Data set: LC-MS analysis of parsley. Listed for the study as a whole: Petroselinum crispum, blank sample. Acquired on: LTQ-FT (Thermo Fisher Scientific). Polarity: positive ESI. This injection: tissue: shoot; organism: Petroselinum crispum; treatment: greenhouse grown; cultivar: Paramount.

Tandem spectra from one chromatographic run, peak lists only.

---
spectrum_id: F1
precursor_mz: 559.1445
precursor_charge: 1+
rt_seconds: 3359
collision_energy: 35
moz: [369.0945, 394.8848, 397.1904, 399.4841, 517.3785, 523.5139, 525.3389, 539.3027, 542.3828, 543.4397]
intensity: [168, 999, 121, 160, 335, 143, 174, 127, 355, 603]

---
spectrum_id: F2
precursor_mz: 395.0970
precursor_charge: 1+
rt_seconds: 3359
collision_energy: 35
moz: [118.9272, 120.0146, 126.9908, 147.0010, 147.9541, 164.9779, 291.1048, 292.0424, 377.1211, 378.1204]
intensity: [57, 33, 29, 999, 598, 46, 67, 127, 55, 162]

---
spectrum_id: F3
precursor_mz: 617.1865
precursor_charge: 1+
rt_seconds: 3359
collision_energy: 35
moz: [285.0714, 301.2396, 385.3865, 453.0893, 555.7665, 569.3113, 573.3825, 581.3406, 599.2064, 600.3089]
intensity: [42, 32, 34, 33, 32, 106, 90, 52, 999, 69]

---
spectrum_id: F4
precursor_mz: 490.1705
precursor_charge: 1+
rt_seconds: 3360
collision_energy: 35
moz: [147.0054, 271.0903, 272.0350, 308.3155, 308.9563, 342.3276, 343.2020, 471.2321, 472.2888, 473.2751]
intensity: [527, 320, 658, 166, 999, 97, 186, 41, 177, 257]

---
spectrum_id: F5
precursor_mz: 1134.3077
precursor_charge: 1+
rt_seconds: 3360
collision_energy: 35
moz: [811.3557, 825.1365, 841.3702, 936.3472, 938.4448, 955.3567, 978.0399, 981.2043, 1006.5923, 1091.3334]
intensity: [242, 210, 267, 138, 298, 162, 153, 170, 999, 234]

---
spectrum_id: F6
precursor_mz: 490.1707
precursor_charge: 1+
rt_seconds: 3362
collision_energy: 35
moz: [147.0340, 271.0458, 272.1801, 308.8182, 341.1143, 342.1812, 343.2969, 471.5250, 472.4604, 473.2740]
intensity: [526, 239, 417, 999, 40, 151, 186, 64, 106, 199]

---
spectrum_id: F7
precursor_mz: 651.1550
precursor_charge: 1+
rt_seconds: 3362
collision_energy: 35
moz: [271.0514, 403.1158, 433.2049, 475.1215, 519.1154, 565.0277]
intensity: [999, 21, 50, 35, 626, 54]

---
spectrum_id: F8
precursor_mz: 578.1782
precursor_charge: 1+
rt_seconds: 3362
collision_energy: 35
moz: [394.9445, 395.9990, 397.2053, 405.0542, 414.2662, 487.0981, 496.3141, 559.3158, 560.4901, 561.4160]
intensity: [999, 119, 171, 107, 139, 134, 453, 88, 226, 116]

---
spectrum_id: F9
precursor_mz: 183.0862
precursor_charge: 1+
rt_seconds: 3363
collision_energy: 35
moz: [68.9580, 98.9601, 110.9134, 128.9740, 141.9579, 147.0309, 164.9279]
intensity: [41, 33, 33, 111, 40, 588, 999]

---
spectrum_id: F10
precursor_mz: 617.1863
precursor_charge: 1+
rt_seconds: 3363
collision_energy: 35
moz: [315.2019, 317.3659, 514.7463, 555.2311, 557.1307, 569.2729, 570.5814, 573.3700, 581.2629, 599.2928]
intensity: [32, 42, 33, 29, 31, 37, 41, 151, 88, 999]

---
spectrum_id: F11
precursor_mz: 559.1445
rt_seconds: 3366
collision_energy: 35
moz: [251.1212, 293.0190, 311.2063, 325.0909, 379.2062, 395.1423, 515.3680, 519.6964, 540.2579, 541.2933]
intensity: [178, 517, 104, 108, 85, 999, 220, 103, 175, 539]

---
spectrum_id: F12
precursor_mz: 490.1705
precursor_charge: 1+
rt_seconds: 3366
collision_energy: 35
moz: [146.9442, 271.1012, 272.1611, 309.1245, 341.3785, 343.4112, 471.1768, 472.2508, 473.1585, 474.1472]
intensity: [420, 179, 597, 487, 128, 521, 253, 440, 999, 103]

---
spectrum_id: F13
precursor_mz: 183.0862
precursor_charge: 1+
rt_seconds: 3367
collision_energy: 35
moz: [68.9211, 98.9443, 111.0082, 129.0366, 141.9453, 146.9643, 164.9774]
intensity: [38, 27, 35, 113, 45, 609, 999]

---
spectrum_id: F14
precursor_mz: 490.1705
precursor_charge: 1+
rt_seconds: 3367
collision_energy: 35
moz: [147.0485, 271.2434, 272.2129, 272.9718, 308.9025, 310.0259, 343.3913, 472.8877, 473.8102, 474.5222]
intensity: [271, 268, 140, 407, 184, 696, 135, 999, 836, 286]

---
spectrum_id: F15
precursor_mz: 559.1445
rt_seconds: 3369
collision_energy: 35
moz: [293.1409, 310.6661, 379.1926, 395.1356, 414.4445, 455.3269, 515.3206, 540.3142, 541.1594, 541.9025]
intensity: [624, 401, 212, 999, 208, 264, 735, 562, 549, 232]

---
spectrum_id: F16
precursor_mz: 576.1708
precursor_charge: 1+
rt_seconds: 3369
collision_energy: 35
moz: [395.2048, 557.4551, 558.4977]
intensity: [999, 98, 441]

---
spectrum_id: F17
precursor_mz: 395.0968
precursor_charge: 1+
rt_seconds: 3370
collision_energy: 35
moz: [118.9599, 127.0373, 146.9057, 165.0171, 231.0902, 291.1089, 377.1166]
intensity: [48, 35, 999, 33, 48, 110, 135]

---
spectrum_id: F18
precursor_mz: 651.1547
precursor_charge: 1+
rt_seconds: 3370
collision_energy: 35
moz: [271.0433, 403.1603, 433.0100, 475.1129, 519.0746, 565.0530]
intensity: [999, 21, 51, 37, 616, 52]

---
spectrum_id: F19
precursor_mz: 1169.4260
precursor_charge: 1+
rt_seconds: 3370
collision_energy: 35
moz: [501.2615, 519.1650, 655.2579, 673.4733, 749.1113, 767.0098, 903.2472, 921.2997, 1107.0588, 1151.1947]
intensity: [42, 999, 111, 103, 97, 71, 199, 637, 75, 202]

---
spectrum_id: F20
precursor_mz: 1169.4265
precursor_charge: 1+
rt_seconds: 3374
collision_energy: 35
moz: [367.1874, 519.1360, 561.3119, 655.3438, 673.3990, 731.2670, 766.9692, 903.2032, 921.2218, 1150.9905]
intensity: [38, 999, 37, 107, 101, 51, 78, 141, 606, 49]

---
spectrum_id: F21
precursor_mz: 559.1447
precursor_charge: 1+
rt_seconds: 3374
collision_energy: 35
moz: [293.1152, 311.3513, 386.2036, 395.1645, 411.1659, 427.2429, 514.6904, 515.4724, 540.0345, 541.1844]
intensity: [415, 544, 214, 440, 173, 332, 184, 593, 510, 999]

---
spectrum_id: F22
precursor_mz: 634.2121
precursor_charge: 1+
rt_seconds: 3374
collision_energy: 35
moz: [269.0864, 287.2419, 313.1858, 314.2201, 315.2396, 331.1557, 332.2106, 452.8210, 615.2668, 616.3925]
intensity: [145, 108, 303, 122, 294, 999, 211, 496, 892, 992]

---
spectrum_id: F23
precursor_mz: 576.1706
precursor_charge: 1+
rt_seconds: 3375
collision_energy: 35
moz: [231.1087, 395.0710, 540.4235, 557.0620, 557.7700, 558.4608]
intensity: [35, 999, 25, 58, 50, 302]

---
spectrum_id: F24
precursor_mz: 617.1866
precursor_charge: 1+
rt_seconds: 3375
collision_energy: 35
moz: [301.0719, 453.1579, 517.7770, 571.4554, 572.7632, 573.3856, 581.3038, 589.5302, 599.1923, 600.1286]
intensity: [33, 28, 25, 27, 57, 39, 115, 31, 999, 26]

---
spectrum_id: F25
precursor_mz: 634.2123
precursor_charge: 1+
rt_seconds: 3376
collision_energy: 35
moz: [269.2242, 291.1301, 313.1168, 314.0968, 315.2588, 331.1575, 332.0903, 452.8591, 615.2713, 616.2897]
intensity: [146, 153, 383, 109, 364, 960, 206, 627, 999, 754]

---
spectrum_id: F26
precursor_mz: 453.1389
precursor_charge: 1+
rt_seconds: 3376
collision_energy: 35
moz: [146.9376, 165.0387, 231.0831, 255.1218, 271.0927, 291.1711, 308.9774, 351.1341, 434.4675, 435.2080]
intensity: [999, 69, 48, 72, 70, 757, 219, 94, 58, 151]

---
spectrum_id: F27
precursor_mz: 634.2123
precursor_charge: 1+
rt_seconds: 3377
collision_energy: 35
moz: [255.1179, 271.1182, 313.9420, 316.2004, 331.1069, 333.3288, 482.2325, 503.0403, 591.2901, 617.2972]
intensity: [608, 577, 157, 299, 360, 262, 178, 594, 172, 999]

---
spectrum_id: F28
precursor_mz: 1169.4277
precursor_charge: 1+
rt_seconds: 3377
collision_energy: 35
moz: [379.1047, 433.3770, 501.0391, 519.0974, 655.2142, 673.2994, 767.1511, 903.2004, 921.2452, 1151.3790]
intensity: [36, 53, 94, 999, 99, 95, 99, 233, 752, 114]

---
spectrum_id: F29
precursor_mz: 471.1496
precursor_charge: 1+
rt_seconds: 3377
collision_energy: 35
moz: [144.9516, 162.9820, 271.1158, 295.1445, 388.9093, 427.2868, 432.0273, 434.5146, 452.0491, 453.0606]
intensity: [51, 59, 67, 48, 47, 74, 66, 112, 228, 999]

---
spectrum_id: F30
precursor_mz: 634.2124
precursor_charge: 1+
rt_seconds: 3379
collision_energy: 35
moz: [269.2249, 313.0957, 314.1528, 315.2647, 316.2250, 331.1459, 332.1969, 452.6632, 615.3015, 616.3376]
intensity: [158, 155, 287, 230, 173, 999, 682, 212, 289, 941]
